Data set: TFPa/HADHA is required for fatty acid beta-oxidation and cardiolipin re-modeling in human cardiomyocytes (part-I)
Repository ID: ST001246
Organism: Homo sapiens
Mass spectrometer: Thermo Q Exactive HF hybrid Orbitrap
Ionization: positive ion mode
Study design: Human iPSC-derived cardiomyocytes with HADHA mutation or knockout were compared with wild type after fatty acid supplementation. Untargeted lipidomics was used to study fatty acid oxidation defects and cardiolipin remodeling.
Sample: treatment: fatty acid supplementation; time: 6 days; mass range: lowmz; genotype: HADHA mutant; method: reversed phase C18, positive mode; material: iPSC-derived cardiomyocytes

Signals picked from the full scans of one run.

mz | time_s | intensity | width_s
218.9198 | 662 | 2.8e5 | 11
579.2928 | 662 | 2.7e5 | 5
435.3218 | 662 | 2.5e5 | 9
130.1534 | 662 | 2.4e5 | 6
210.0841 | 662 | 2.3e5 | 3
1009.8932 | 662 | 1.9e5 | 6
537.3948 | 662 | 1.6e5 | 6
279.1452 | 662 | 3.8e5 | 17
213.2296 | 662 | 2.0e5 | 9
1034.9050 | 662 | 2.0e5 | 3
214.9548 | 662 | 1.9e5 | 5
152.0473 | 662 | 1.7e5 | 8
947.8043 | 663 | 2.5e5 | 2
214.1438 | 663 | 1.6e5 | 3
1008.8870 | 663 | 4.9e5 | 8
917.7903 | 663 | 1.8e5 | 4
362.9265 | 663 | 1.6e5 | 7
288.9217 | 663 | 1.6e5 | 5
124.0870 | 664 | 3.6e5 | 47
226.2164 | 664 | 2.6e5 | 3
917.8363 | 665 | 2.9e5 | 2
968.8647 | 665 | 2.5e5 | 4
873.7312 | 665 | 2.1e5 | 2
138.1277 | 665 | 2.0e5 | 5
912.8387 | 665 | 8.8e5 | 3
942.8480 | 665 | 8.4e5 | 3
1014.9428 | 665 | 7.1e5 | 7
1033.8979 | 665 | 3.1e5 | 3
967.7454 | 665 | 3.1e5 | 7
350.2542 | 665 | 2.2e5 | 7
218.0845 | 665 | 2.1e5 | 8
579.5343 | 666 | 6.0e5 | 4
886.7812 | 666 | 3.6e5 | 4
879.7201 | 666 | 3.5e5 | 3
951.7702 | 666 | 3.4e5 | 7
480.3955 | 666 | 2.9e5 | 3
941.7305 | 666 | 2.7e5 | 3
132.1657 | 666 | 1.9e5 | 4
989.9301 | 666 | 1.6e6 | 6
1000.9273 | 666 | 1.4e6 | 6
219.7002 | 666 | 1.0e6 | 4
226.2038 | 666 | 9.8e5 | 4
960.8936 | 666 | 9.4e5 | 6
936.8905 | 666 | 8.6e5 | 4
925.7628 | 666 | 7.6e5 | 7
226.4547 | 666 | 6.3e5 | 4
899.7461 | 666 | 6.3e5 | 6
226.2111 | 666 | 6.1e5 | 4
219.7070 | 666 | 6.1e5 | 5
605.5499 | 666 | 5.8e5 | 4
219.9510 | 666 | 5.7e5 | 4
1002.9339 | 666 | 4.4e5 | 5
920.8619 | 666 | 4.2e5 | 4
219.9578 | 666 | 4.0e5 | 4
213.1966 | 666 | 2.5e5 | 4
551.5037 | 666 | 2.5e5 | 5
192.0735 | 666 | 2.3e5 | 5
911.7934 | 666 | 1.6e6 | 7
886.8223 | 666 | 6.3e5 | 7
1032.8958 | 666 | 4.0e5 | 7
304.2122 | 666 | 4.0e5 | 4
226.4618 | 666 | 3.8e5 | 4
977.7754 | 667 | 3.8e5 | 3
942.7331 | 667 | 2.3e5 | 4
1001.9295 | 667 | 1.1e6 | 6
603.5352 | 667 | 2.7e5 | 4
921.8655 | 667 | 2.6e5 | 5
946.8795 | 668 | 4.1e5 | 3
977.9194 | 668 | 4.1e5 | 4
900.7498 | 668 | 3.9e5 | 6
986.9084 | 668 | 3.2e5 | 5
232.7079 | 668 | 2.6e5 | 5
885.7776 | 668 | 1.5e6 | 6
937.8097 | 668 | 5.7e5 | 13
926.7658 | 668 | 4.8e5 | 7
577.5191 | 668 | 4.7e5 | 6
912.7948 | 668 | 3.2e5 | 5
952.7760 | 668 | 2.6e5 | 7
214.0705 | 668 | 2.6e5 | 4
809.7790 | 668 | 1.5e5 | 4
834.7912 | 669 | 1.1e6 | 4
130.1618 | 669 | 5.1e5 | 8
132.1383 | 669 | 9.8e5 | 52
968.7495 | 669 | 2.4e5 | 6
130.1530 | 669 | 1.9e5 | 2
860.8059 | 669 | 9.0e5 | 5
808.7753 | 669 | 3.1e5 | 3
149.0163 | 669 | 2.4e5 | 3
839.7460 | 670 | 3.6e5 | 3
210.0841 | 670 | 2.2e5 | 5
663.4533 | 670 | 2.0e5 | 8
936.8066 | 670 | 1.6e6 | 13
125.1074 | 670 | 5.7e5 | 52
368.2701 | 671 | 2.8e5 | 25
865.7620 | 671 | 2.8e5 | 4
939.8560 | 671 | 2.5e5 | 4
1058.9115 | 671 | 1.5e5 | 5
196.1591 | 671 | 2.0e5 | 6
752.7487 | 672 | 3.4e5 | 6
130.1532 | 672 | 2.5e5 | 3
891.7764 | 672 | 1.8e5 | 5
369.3522 | 672 | 1.4e6 | 5
727.6364 | 672 | 1.2e6 | 4
158.9641 | 672 | 2.2e5 | 5
696.6664 | 672 | 1.6e5 | 4
142.9964 | 673 | 2.1e5 | 3
214.0319 | 673 | 2.1e5 | 7
214.9533 | 673 | 1.7e5 | 7
415.2118 | 673 | 1.6e5 | 2
728.6399 | 673 | 5.5e5 | 4
214.1121 | 673 | 1.8e5 | 3
132.1383 | 674 | 9.4e5 | 12
1040.9580 | 674 | 4.8e5 | 4
1052.9579 | 674 | 3.6e5 | 5
977.7925 | 674 | 3.3e5 | 7
194.1176 | 674 | 2.6e5 | 8
1067.9767 | 674 | 2.0e5 | 3
1066.9743 | 674 | 1.7e5 | 4
987.8352 | 674 | 1.2e6 | 6
815.7463 | 674 | 9.8e5 | 5
589.5558 | 674 | 5.5e5 | 4
920.9013 | 674 | 4.7e5 | 4
279.1452 | 674 | 4.1e5 | 25
892.8304 | 674 | 2.7e5 | 6
131.1562 | 674 | 2.0e5 | 9
750.5586 | 674 | 2.0e5 | 5
551.5038 | 674 | 1.7e5 | 4
563.5398 | 675 | 1.6e6 | 4
537.5241 | 675 | 1.4e6 | 4
868.7810 | 675 | 1.1e6 | 5
1026.9432 | 675 | 9.3e5 | 4
843.7687 | 675 | 5.0e5 | 5
932.9017 | 675 | 4.5e5 | 5
819.7798 | 675 | 4.0e5 | 4
880.8691 | 675 | 3.7e5 | 4
1010.9055 | 675 | 3.5e5 | 6
793.7644 | 675 | 2.4e5 | 4
947.9198 | 675 | 1.9e5 | 4
845.7964 | 675 | 1.6e5 | 3
1053.9612 | 675 | 2.4e5 | 6
338.3418 | 675 | 2.1e5 | 10
748.6967 | 675 | 2.1e5 | 3
283.2745 | 676 | 5.1e5 | 28
279.1410 | 676 | 4.2e5 | 27
149.0162 | 676 | 2.5e5 | 2
895.8877 | 676 | 1.6e5 | 3
867.7777 | 676 | 1.7e6 | 6
842.7656 | 676 | 1.7e6 | 5
906.8848 | 676 | 8.4e5 | 5
889.8394 | 676 | 4.4e5 | 6
857.7364 | 676 | 2.3e5 | 3
196.1592 | 676 | 2.1e5 | 15
590.5594 | 676 | 1.9e5 | 4
213.2314 | 676 | 1.7e5 | 13
817.7530 | 676 | 1.6e5 | 3
1012.9229 | 676 | 1.6e5 | 4
1008.8947 | 676 | 7.3e5 | 6
464.3734 | 676 | 4.4e5 | 26
893.8358 | 676 | 1.8e5 | 6
751.5623 | 676 | 1.6e5 | 4
912.8382 | 677 | 4.2e5 | 6
917.7929 | 677 | 3.1e5 | 6
918.8472 | 677 | 2.2e5 | 6
210.3150 | 677 | 1.9e5 | 13
130.1614 | 678 | 6.2e5 | 7
918.7958 | 678 | 3.1e5 | 3
214.0302 | 679 | 1.7e5 | 4
225.2093 | 679 | 3.9e5 | 25
279.1771 | 679 | 3.6e5 | 24
214.0334 | 679 | 2.5e5 | 5
213.1910 | 679 | 1.9e5 | 11
210.3126 | 679 | 1.8e5 | 4
214.0706 | 680 | 3.0e5 | 7
206.8939 | 680 | 2.1e5 | 6
130.1547 | 680 | 1.8e5 | 4
432.2384 | 680 | 1.7e5 | 5
149.0164 | 680 | 3.2e5 | 13
130.1533 | 680 | 2.8e5 | 19
352.8975 | 681 | 2.0e5 | 11
129.1023 | 681 | 6.1e5 | 99
214.0673 | 681 | 1.9e5 | 3
214.1159 | 681 | 1.6e5 | 5
317.1149 | 682 | 7.3e5 | 10
158.9640 | 682 | 2.4e5 | 14
210.0584 | 682 | 2.0e5 | 6
288.9219 | 682 | 1.8e5 | 5
282.2793 | 682 | 1.7e5 | 3
220.9343 | 682 | 1.6e5 | 14
492.4045 | 682 | 1.5e6 | 49
352.2482 | 682 | 1.3e6 | 28
226.9514 | 682 | 1.1e6 | 24
436.3418 | 682 | 1.1e6 | 24
323.1965 | 682 | 6.4e5 | 24
893.7926 | 682 | 5.1e5 | 5
1013.8510 | 682 | 4.9e5 | 6
1034.9117 | 682 | 4.8e5 | 4
579.2930 | 682 | 4.6e5 | 8
435.3218 | 682 | 4.4e5 | 8
218.9198 | 682 | 3.8e5 | 17
766.7648 | 682 | 3.7e5 | 5
429.2401 | 682 | 3.0e5 | 7
121.0285 | 682 | 3.0e5 | 24
1039.8648 | 682 | 2.7e5 | 4
450.3581 | 682 | 2.6e5 | 2
537.3948 | 682 | 2.6e5 | 6
371.2405 | 682 | 2.5e5 | 23
691.4186 | 682 | 2.4e5 | 7
663.4533 | 682 | 2.1e5 | 2
362.9263 | 682 | 2.0e5 | 5
382.2859 | 682 | 1.7e5 | 8
142.0040 | 683 | 2.2e5 | 13
214.1483 | 683 | 1.9e5 | 8
297.2899 | 683 | 1.8e5 | 2
144.1383 | 683 | 1.5e5 | 4
216.0945 | 683 | 8.5e5 | 193
217.9675 | 683 | 1.9e5 | 17
208.8911 | 683 | 1.7e5 | 4
239.2247 | 683 | 1.7e5 | 4
894.7962 | 683 | 3.3e5 | 4
132.1383 | 684 | 1.0e6 | 6
914.8534 | 684 | 7.8e5 | 5
888.8378 | 684 | 5.6e5 | 6
243.9417 | 684 | 1.8e5 | 11
940.8704 | 684 | 1.7e5 | 10
144.1747 | 685 | 9.0e5 | 298
919.8085 | 685 | 7.1e5 | 5
149.0164 | 685 | 2.7e5 | 9
210.0842 | 685 | 2.6e5 | 4
318.1181 | 685 | 1.6e5 | 3
415.2726 | 685 | 1.6e5 | 6
381.2830 | 685 | 9.5e5 | 28
216.9227 | 685 | 9.3e5 | 24
750.5583 | 685 | 2.6e5 | 2
218.1517 | 685 | 2.5e5 | 2
450.3576 | 685 | 2.3e5 | 3
196.1806 | 685 | 1.9e5 | 5
211.1935 | 686 | 4.5e5 | 26
198.1767 | 686 | 2.7e5 | 5
192.0736 | 686 | 1.9e5 | 8
214.9521 | 687 | 2.3e5 | 4
213.2323 | 687 | 2.1e5 | 4
901.7626 | 687 | 1.6e5 | 4
963.8352 | 687 | 1.2e6 | 6
927.7777 | 687 | 4.0e5 | 5
1028.9569 | 687 | 3.4e5 | 6
1042.9730 | 687 | 2.3e5 | 2
987.9109 | 687 | 2.2e5 | 3
158.1538 | 687 | 1.9e5 | 2
979.8046 | 687 | 1.7e5 | 2
465.3767 | 687 | 1.6e5 | 6
885.7881 | 687 | 1.8e6 | 4
976.9270 | 687 | 1.2e6 | 4
1002.9425 | 687 | 8.7e5 | 5
130.1613 | 687 | 7.4e5 | 8
990.9417 | 687 | 7.3e5 | 4
950.9111 | 687 | 5.8e5 | 4
1016.9580 | 687 | 5.2e5 | 4
964.9242 | 687 | 3.8e5 | 4
953.7919 | 687 | 3.8e5 | 4
988.9233 | 687 | 2.2e5 | 4
172.1332 | 687 | 1.6e5 | 3
978.9337 | 688 | 3.2e5 | 4
130.1648 | 688 | 3.4e5 | 11
214.0345 | 688 | 2.7e5 | 4
135.0837 | 689 | 5.0e5 | 2
992.9487 | 689 | 1.9e5 | 4
977.9303 | 689 | 9.3e5 | 4
986.9031 | 689 | 4.8e5 | 9
200.1919 | 689 | 1.6e5 | 4
214.1154 | 689 | 1.6e5 | 3
135.0838 | 690 | 5.5e5 | 5
301.1945 | 690 | 2.0e5 | 5
214.1018 | 691 | 1.2e6 | 25
214.0740 | 691 | 5.4e5 | 27
160.0228 | 691 | 5.3e5 | 9
214.1461 | 691 | 2.6e5 | 9
226.2166 | 691 | 2.0e5 | 9
353.2518 | 691 | 3.2e5 | 26
867.7765 | 691 | 2.1e5 | 3
429.2402 | 691 | 1.7e5 | 2
210.0583 | 691 | 1.7e5 | 3
213.2300 | 691 | 1.6e5 | 4
750.5576 | 692 | 2.2e5 | 2
303.1470 | 692 | 2.0e5 | 2
243.9417 | 692 | 1.8e5 | 2
862.8223 | 692 | 5.2e5 | 4
247.1665 | 692 | 3.0e5 | 5
889.8409 | 692 | 2.2e5 | 5
214.0307 | 692 | 1.9e5 | 8
210.3152 | 692 | 1.6e5 | 3
1010.9110 | 693 | 9.7e5 | 5
781.7840 | 693 | 4.7e5 | 2
989.8509 | 693 | 4.1e5 | 8
149.0163 | 693 | 2.5e5 | 2
350.2540 | 693 | 2.2e5 | 5
984.8950 | 693 | 1.7e6 | 6
780.7814 | 693 | 5.7e5 | 3
1015.8652 | 693 | 2.1e5 | 3
214.0800 | 694 | 1.2e6 | 27
419.3150 | 694 | 2.7e5 | 4
158.0232 | 694 | 1.7e5 | 3
142.0040 | 694 | 3.0e5 | 7
214.1053 | 695 | 4.8e5 | 11
751.7070 | 695 | 4.1e5 | 5
809.7936 | 695 | 2.8e5 | 7
369.3873 | 695 | 1.9e6 | 4
724.7727 | 695 | 1.6e6 | 5
708.6731 | 695 | 1.3e6 | 5
301.2889 | 695 | 1.1e6 | 5
369.4812 | 695 | 1.0e6 | 4
271.2419 | 695 | 6.3e5 | 4
261.2577 | 695 | 5.3e5 | 4
203.1794 | 696 | 1.9e6 | 4
287.2733 | 696 | 1.9e6 | 4
189.1637 | 696 | 1.8e6 | 4
233.2264 | 696 | 1.4e6 | 4
217.1950 | 696 | 1.2e6 | 5
313.2887 | 696 | 1.1e6 | 4
369.3948 | 696 | 1.1e6 | 5
247.2420 | 696 | 1.0e6 | 4
724.7559 | 696 | 8.8e5 | 5
369.3008 | 696 | 7.8e5 | 5
367.4044 | 696 | 6.4e5 | 4
732.6610 | 696 | 5.2e5 | 4
258.2297 | 696 | 5.1e5 | 5
207.2107 | 696 | 3.2e5 | 3
181.6727 | 696 | 2.6e5 | 5
176.1514 | 696 | 5.3e5 | 4
148.1203 | 696 | 4.5e5 | 4
738.7006 | 696 | 4.1e5 | 3
249.2578 | 696 | 2.7e5 | 4
177.1639 | 696 | 2.3e5 | 3
236.1676 | 696 | 7.6e5 | 7
709.6778 | 696 | 6.1e5 | 4
179.1793 | 696 | 5.6e5 | 3
131.0855 | 696 | 5.5e5 | 3
795.7773 | 696 | 5.1e5 | 6
140.0682 | 696 | 1.9e5 | 3
125.7357 | 696 | 1.6e5 | 5
219.2107 | 697 | 1.8e6 | 4
891.8569 | 697 | 9.1e5 | 3
725.6244 | 697 | 8.1e5 | 4
193.1951 | 697 | 6.0e5 | 3
241.1949 | 697 | 5.8e5 | 3
200.0739 | 697 | 5.1e5 | 3
808.7892 | 697 | 5.0e5 | 6
231.2106 | 697 | 2.2e5 | 3
259.2420 | 697 | 1.8e6 | 4
229.1950 | 697 | 1.7e6 | 4
181.1759 | 697 | 1.5e6 | 5
591.5709 | 697 | 1.4e6 | 3
285.2575 | 697 | 1.4e6 | 4
181.4215 | 697 | 1.3e6 | 5
273.2575 | 697 | 1.3e6 | 4
133.1011 | 697 | 1.2e6 | 4
215.1795 | 697 | 1.1e6 | 4
205.1951 | 697 | 1.1e6 | 4
367.4093 | 697 | 9.9e5 | 3
378.1778 | 697 | 9.4e5 | 6
181.4266 | 697 | 8.0e5 | 5
165.1639 | 697 | 7.0e5 | 2
299.2734 | 697 | 6.4e5 | 5
737.6953 | 697 | 6.4e5 | 2
447.3469 | 697 | 6.2e5 | 7
159.1168 | 697 | 6.1e5 | 3
934.9162 | 697 | 5.8e5 | 4
145.1012 | 697 | 4.9e5 | 5
419.3149 | 697 | 4.0e5 | 4
367.3359 | 697 | 3.3e5 | 5
908.9003 | 697 | 2.9e5 | 5
186.0628 | 697 | 2.9e5 | 4
350.2539 | 697 | 2.3e5 | 4
361.7985 | 697 | 2.0e5 | 3
565.5547 | 698 | 1.9e6 | 3
752.7281 | 698 | 1.3e6 | 7
745.6260 | 698 | 8.5e5 | 7
201.1638 | 698 | 8.5e5 | 5
794.7739 | 698 | 7.5e5 | 6
163.1480 | 698 | 7.4e5 | 4
245.2264 | 698 | 7.0e5 | 4
187.1480 | 698 | 3.1e5 | 5
288.2764 | 698 | 2.7e5 | 4
843.7766 | 698 | 2.2e5 | 5
847.8106 | 698 | 2.0e5 | 3
844.7815 | 698 | 1.9e5 | 4
235.2421 | 698 | 1.6e5 | 3
890.8533 | 698 | 1.3e6 | 6
869.7924 | 698 | 9.0e5 | 5
214.1481 | 699 | 2.3e5 | 3
214.1016 | 699 | 9.5e5 | 2
279.1523 | 699 | 8.0e5 | 4
1036.9248 | 699 | 2.6e5 | 4
214.9536 | 699 | 2.3e5 | 2
914.8521 | 700 | 2.6e5 | 3
214.1467 | 700 | 2.6e5 | 22
237.0770 | 700 | 1.8e5 | 2
895.8078 | 701 | 2.3e5 | 2
776.7266 | 701 | 1.6e5 | 2
226.9514 | 701 | 1.0e6 | 17
352.8975 | 701 | 1.9e5 | 12
